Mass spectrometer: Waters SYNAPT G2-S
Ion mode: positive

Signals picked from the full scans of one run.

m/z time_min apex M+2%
423.219 6.79 1.0e3 -
319.173 6.79 8.3e2 -
264.900 6.79 2.0e2 -
477.822 6.79 1.9e2 -
290.890 6.83 1.8e2 -
245.135 6.84 4.6e3 -
278.099 6.84 3.2e2 -
151.074 6.84 2.3e2 -
261.110 6.84 2.0e2 -
267.897 6.84 1.9e2 -
377.178 6.86 7.8e2 -
333.152 6.86 7.6e2 -
273.885 6.86 2.2e2 -
379.194 6.88 1.0e3 -
253.925 6.88 2.0e2 -
245.100 6.89 1.9e2 -
